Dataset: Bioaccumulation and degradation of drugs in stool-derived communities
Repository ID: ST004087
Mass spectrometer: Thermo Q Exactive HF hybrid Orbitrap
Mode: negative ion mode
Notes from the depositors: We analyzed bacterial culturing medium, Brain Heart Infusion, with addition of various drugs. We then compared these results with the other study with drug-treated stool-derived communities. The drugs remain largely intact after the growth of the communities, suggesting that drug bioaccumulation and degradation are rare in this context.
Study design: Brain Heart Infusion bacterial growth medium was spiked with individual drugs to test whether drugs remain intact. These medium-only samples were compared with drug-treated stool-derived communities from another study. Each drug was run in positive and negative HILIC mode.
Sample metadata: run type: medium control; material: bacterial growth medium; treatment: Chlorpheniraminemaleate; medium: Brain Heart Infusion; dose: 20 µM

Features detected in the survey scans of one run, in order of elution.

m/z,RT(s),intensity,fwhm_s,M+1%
246.088,88,5.2e5,6,16
369.130,88,3.0e5,4,-
298.104,88,2.2e5,5,-
203.082,88,2.2e5,7,-
355.020,88,1.4e5,32,-
248.033,89,5.4e5,5,-
250.030,89,1.9e5,4,-
311.169,89,1.4e5,14,-
182.996,89,5.7e5,10,-
346.115,89,5.6e5,5,16
275.052,89,1.5e5,3,-
188.998,89,1.3e5,29,-
258.062,90,5.1e5,4,-
316.107,90,4.1e5,7,-
256.838,90,2.2e5,13,-
213.088,90,2.1e5,11,-
218.026,90,1.6e5,7,-
271.021,90,1.4e5,33,-
339.123,90,1.4e5,5,-
133.059,90,1.3e5,3,-
181.061,90,1.3e5,8,-
326.049,90,5.3e5,4,-
248.023,90,4.1e5,6,-
152.035,90,3.1e5,5,-
300.073,90,2.6e5,4,-
198.077,90,1.5e5,10,-
153.066,90,1.3e5,6,-
137.035,90,1.3e5,9,-
287.033,90,1.2e5,17,-
454.183,90,5.0e5,5,22
310.120,90,4.3e5,7,-
247.044,90,3.1e5,15,-
176.082,90,2.8e5,8,-
183.041,90,1.5e5,8,-
333.083,91,2.9e5,8,-
232.939,91,1.8e5,10,-
125.035,91,1.3e5,10,-
245.045,91,1.9e5,7,-
296.042,91,1.7e5,6,-
229.058,91,1.5e5,8,-
196.072,92,5.7e5,6,-
179.034,92,2.0e5,7,-
305.216,92,1.6e5,10,-
230.050,92,1.5e5,6,-
87.023,92,1.5e5,13,-
398.193,92,1.3e5,8,-
200.056,92,3.6e5,6,-
241.048,92,2.6e5,4,-
270.066,92,4.1e5,7,-
184.043,92,2.8e5,7,-
133.056,92,2.0e5,10,-
342.027,92,1.5e5,7,-
362.092,92,1.3e5,6,-
430.219,92,1.3e5,7,-
189.033,93,1.0e6,6,-
424.176,93,7.0e5,6,19
214.108,93,3.0e5,8,-
277.184,93,2.4e5,8,-
303.027,93,1.4e5,8,-
209.066,93,1.4e5,15,-
460.230,93,1.3e5,10,-
215.103,93,6.8e5,16,16
146.045,93,2.5e5,8,-
224.104,93,2.4e5,6,-
291.200,93,2.0e5,10,-
155.046,93,1.9e5,6,-
264.088,93,1.8e5,6,-
92.006,93,1.4e5,34,-
128.071,94,3.8e5,11,-
321.109,94,3.0e5,6,-
470.160,94,2.4e5,6,-
357.079,94,1.4e5,6,-
431.161,94,1.4e5,5,-
302.092,95,4.4e5,3,-
253.093,95,2.3e5,6,-
261.060,95,1.2e5,3,-
172.061,95,1.1e6,11,8
236.056,95,6.8e5,10,17
133.079,95,4.0e5,6,-
191.001,95,4.0e5,6,-
196.992,95,3.0e5,7,-
181.017,95,2.6e5,11,-
159.007,95,2.4e5,13,-
376.181,95,2.4e5,9,-
147.026,95,2.3e5,5,-
348.076,95,1.6e5,3,-
260.970,95,1.4e5,3,-
324.094,95,1.3e5,3,-
270.110,95,1.3e5,7,-
155.011,95,1.2e5,9,-
247.063,95,9.4e5,3,11
239.077,95,8.6e5,3,-
177.022,95,6.8e5,8,-
218.960,95,6.6e5,5,-
233.028,95,4.5e5,4,-
362.149,95,4.3e5,10,-
127.000,95,3.5e5,10,-
414.188,95,3.0e5,7,-
246.067,95,2.3e5,3,-
500.225,95,1.9e5,6,-
189.040,95,1.8e5,5,-
267.010,95,1.4e5,26,-
478.186,96,2.9e5,3,-
261.079,96,2.5e5,5,-
292.996,96,2.2e5,3,-
80.964,96,1.7e5,7,-
283.021,96,1.2e5,16,-
151.006,96,1.5e6,8,5
101.024,96,7.0e5,5,-
188.056,96,6.8e5,13,-
129.019,96,6.2e5,10,-
389.168,96,3.5e5,6,-
446.215,96,2.9e5,4,-
175.061,96,2.6e5,5,-
187.022,96,2.1e5,5,-
522.177,96,1.9e5,3,-
263.104,96,1.8e5,6,-
73.029,96,1.8e5,5,-
410.134,96,1.6e5,5,-
281.025,96,1.3e5,13,-
134.017,97,1.1e6,2,-
160.061,97,9.9e5,7,-
61.987,97,9.2e5,5,-
393.134,97,8.4e5,5,15
254.089,97,7.5e5,3,-
469.230,97,7.0e5,5,-
440.165,97,3.6e5,5,-
279.093,97,3.2e5,8,-
383.144,97,2.6e5,5,-
252.948,97,2.6e5,12,-
527.182,97,2.3e5,5,-
364.146,97,1.7e5,4,-
621.326,97,1.5e5,4,-
437.241,97,1.5e5,3,-
437.124,97,1.5e5,5,-
145.031,97,1.4e5,5,-
198.132,97,1.4e5,6,-
222.063,97,3.5e5,4,-
347.146,97,1.9e5,4,-
278.099,97,1.6e5,9,-
174.022,97,1.5e5,6,-
653.352,97,1.4e5,5,-
242.175,97,1.4e5,4,-
240.071,97,1.4e5,4,-
461.087,97,1.3e5,5,-
229.065,97,1.3e5,2,-
128.959,97,1.2e5,11,-
457.231,97,1.8e5,9,-
134.484,97,1.6e5,4,-
133.611,97,1.5e5,4,-
294.119,97,1.5e5,7,-
403.172,97,1.3e5,10,-
325.081,98,8.6e5,5,14
60.279,98,7.7e5,5,-
242.116,98,6.5e5,4,-
94.994,98,6.4e5,19,-
180.052,98,5.0e5,4,-
170.023,98,4.5e5,4,-
372.160,98,3.9e5,5,-
374.172,98,3.5e5,5,-
107.035,98,3.0e5,4,-
359.136,98,1.6e5,4,-
345.130,98,1.6e5,5,-
363.028,98,1.5e5,4,-
139.006,98,1.5e5,5,-
379.118,98,1.4e5,4,-
60.530,98,1.3e5,4,-
387.119,98,1.3e5,4,-
194.988,98,1.2e5,5,-
277.096,98,9.3e5,8,-
60.280,98,7.2e5,5,-
285.055,98,5.5e5,5,-
197.042,98,5.1e5,4,-
505.229,98,4.9e5,4,-
387.050,98,4.7e5,4,-
376.174,98,4.6e5,4,-
268.105,98,4.3e5,4,-
167.055,98,3.6e5,4,-
614.287,98,2.8e5,3,-
313.131,98,2.4e5,4,-
779.292,98,2.2e5,3,-
120.811,98,1.9e5,4,-
249.037,98,1.7e5,4,-
450.189,98,1.6e5,4,-
402.188,98,1.4e5,4,-
339.096,98,1.4e5,9,-
317.088,98,1.3e5,2,-
120.814,98,1.3e5,5,-
197.129,99,1.3e6,6,-
341.044,99,4.1e5,5,-
358.162,99,2.9e5,4,-
616.299,99,1.7e5,5,-
583.171,99,1.7e5,4,-
141.018,99,1.5e5,2,-
349.013,99,1.4e5,18,-
217.012,99,1.4e5,14,-
312.053,99,1.3e5,4,-
536.309,99,1.2e5,3,-
220.098,99,4.1e5,4,-
224.005,99,1.7e5,4,-
271.021,99,1.7e5,3,-
217.054,99,1.4e5,6,-
140.034,100,3.2e5,8,-
206.749,100,1.6e5,4,-
114.055,100,1.3e5,14,-
208.061,100,4.5e5,7,-
309.107,100,3.4e5,5,-
299.034,100,3.3e5,5,-
404.131,100,3.0e5,4,-
237.007,100,2.9e5,4,-
273.109,100,2.7e5,11,-
252.088,100,2.3e5,11,-
113.008,100,2.3e5,11,-
299.016,100,2.1e5,9,-
453.081,100,1.9e5,3,-
416.131,100,1.8e5,3,-
285.019,100,1.6e5,3,-
529.124,100,1.5e5,3,-
395.077,100,1.5e5,3,-
121.299,100,1.4e5,3,-
99.925,100,1.2e5,3,-
135.011,100,3.6e5,4,-
471.173,100,3.4e5,3,-
413.184,100,2.6e5,6,-
570.242,100,2.5e5,3,-
496.158,100,1.4e5,5,-
121.297,100,1.3e5,3,-
495.118,101,1.2e6,3,19
333.094,101,8.1e5,4,16
421.092,101,2.2e5,4,-
360.998,101,2.2e5,4,-
487.132,101,2.0e5,3,-
184.958,101,1.4e5,4,-
432.126,101,1.3e5,3,-
207.008,101,1.3e5,26,-
342.987,101,1.3e6,4,15
60.765,101,6.0e5,4,-
452.131,101,5.3e5,4,28
72.266,101,4.6e5,4,-
244.059,101,4.6e5,4,-
118.040,101,4.5e5,5,-
311.050,101,4.2e5,3,-
379.082,101,4.1e5,3,-
381.061,101,3.6e5,4,-
388.993,101,3.4e5,4,-
494.122,101,3.1e5,3,-
518.226,101,3.1e5,3,-
344.074,101,3.0e5,4,-
455.251,101,2.2e5,7,-
288.109,101,1.9e5,10,-
534.294,101,1.9e5,8,-
421.068,101,1.8e5,5,-
373.089,101,1.8e5,3,-
128.959,101,1.8e5,11,-
468.075,101,1.7e5,3,-
542.226,101,1.5e5,3,-
190.017,101,1.5e5,10,-
61.017,101,1.3e5,2,-
347.073,102,1.2e6,3,-
60.766,102,7.5e5,4,-
448.158,102,7.1e5,4,29
339.065,102,6.8e5,3,-
72.268,102,5.2e5,4,-
92.024,102,4.2e5,4,-
459.174,102,3.7e5,3,-
405.116,102,3.6e5,4,-
141.018,102,3.6e5,3,-
152.035,102,3.3e5,5,-
371.071,102,2.2e5,3,-
361.089,102,2.1e5,4,-
375.116,102,2.0e5,2,-
504.184,102,2.0e5,3,-
391.136,102,1.8e5,3,-
400.136,102,1.6e5,3,-
66.143,102,1.5e5,2,-
249.019,102,1.2e5,14,-
379.101,102,1.3e6,2,15
110.024,102,7.8e5,4,-
61.987,102,7.4e5,3,-
200.056,102,6.6e5,4,-
385.089,102,5.4e5,3,-
82.953,102,5.4e5,6,-
136.027,102,4.4e5,4,-
389.062,102,3.1e5,4,-
341.040,102,3.0e5,3,-
181.036,102,2.1e5,3,-
234.956,102,1.8e5,4,-
472.104,102,1.7e5,4,-
89.264,102,1.4e5,3,-
437.241,102,1.4e5,3,-
89.265,102,1.3e5,3,-
245.077,102,1.3e5,3,-
270.146,102,1.3e5,3,-
132.029,102,1.2e5,9,-
244.082,103,5.2e5,8,-
349.127,103,3.1e5,2,-
103.003,103,2.9e5,9,-
489.184,103,2.5e5,5,-
507.140,103,1.8e5,3,-
313.032,103,1.7e5,13,-
173.926,103,1.6e5,3,-
328.152,103,1.6e5,10,-
153.030,103,1.4e5,8,-
518.145,103,6.7e5,3,-
169.098,103,6.6e5,4,-
322.105,103,6.4e5,5,21
435.119,103,6.4e5,3,-
262.039,103,5.7e5,6,-
260.114,103,4.8e5,5,-
451.067,103,4.4e5,3,-
245.114,103,3.9e5,4,-
503.200,103,2.8e5,5,-
358.198,103,2.8e5,6,-
517.149,103,2.4e5,2,-
493.126,103,1.8e5,4,-
182.045,103,1.8e5,3,-
313.013,103,1.4e5,5,-
263.071,103,6.5e5,5,-
216.087,103,2.7e5,4,-
347.111,103,2.7e5,2,-
490.194,103,2.5e5,4,-
292.083,103,1.8e5,5,-
413.025,103,1.4e5,8,-
166.050,103,1.4e5,5,-
476.179,104,6.2e5,3,-
201.088,104,6.0e5,5,-
567.196,104,5.6e5,3,30
488.179,104,3.5e5,3,-
335.111,104,3.4e5,2,-
520.089,104,1.3e5,3,-
91.004,104,1.3e5,3,-
214.085,104,1.3e5,3,-
363.028,104,1.2e5,4,-
281.088,104,1.2e6,6,-
188.002,104,1.1e6,5,-
329.135,104,8.4e5,5,16
155.082,104,7.1e5,3,-
298.997,104,6.2e5,5,-
167.082,104,6.1e5,3,-
136.991,104,4.3e5,6,-
383.132,104,3.7e5,6,-
408.117,104,3.7e5,4,-
139.050,104,3.6e5,3,-
317.978,104,3.5e5,4,-
471.185,104,3.0e5,4,-
349.075,104,2.8e5,5,-
402.128,104,2.4e5,2,-
421.135,104,2.4e5,2,-
127.050,104,2.2e5,4,-
204.981,104,2.2e5,5,-
413.168,104,2.1e5,3,-
235.082,104,2.0e5,5,-
433.134,104,1.9e5,3,-
100.003,104,1.9e5,12,-
201.034,104,1.7e5,5,-
273.017,104,1.7e5,7,-
220.065,104,1.7e5,5,-
467.089,104,1.4e5,3,-
78.025,105,9.8e5,4,-
512.157,105,8.3e5,3,16
148.043,105,8.1e5,5,-
61.987,105,7.9e5,3,-
399.152,105,5.7e5,2,-
354.106,105,4.0e5,6,-
540.176,105,3.5e5,3,-
411.153,105,3.3e5,2,-
305.042,105,2.8e5,3,-
273.146,105,2.7e5,11,-
453.072,105,2.2e5,3,-
299.125,105,1.8e5,4,-
98.024,105,1.8e5,13,-
279.060,105,1.7e5,4,-
192.033,105,1.7e5,6,-
247.039,105,1.5e5,4,-
475.159,105,1.5e5,3,-
91.019,105,1.3e5,15,-
78.275,105,1.3e5,5,-
367.017,105,1.3e5,3,-
72.992,105,1.3e5,5,-
79.956,105,1.2e5,3,-
181.061,105,1.2e5,3,-
228.033,105,1.2e5,5,-
78.023,105,9.2e5,4,-
191.049,105,8.2e5,5,-
458.146,105,6.2e5,3,-
474.094,105,4.0e5,2,-
267.060,105,3.8e5,3,-
350.051,105,3.7e5,4,-
300.157,105,3.3e5,4,-
187.941,105,2.4e5,9,-
200.069,105,2.3e5,3,-
263.104,105,2.2e5,4,-
310.997,105,2.2e5,4,-
116.542,105,2.0e5,3,-
78.274,105,1.5e5,5,-
116.544,105,1.5e5,2,-
305.023,105,1.3e5,6,-
80.964,105,1.2e5,3,-
541.173,105,1.2e6,3,29
321.109,105,8.5e5,2,-
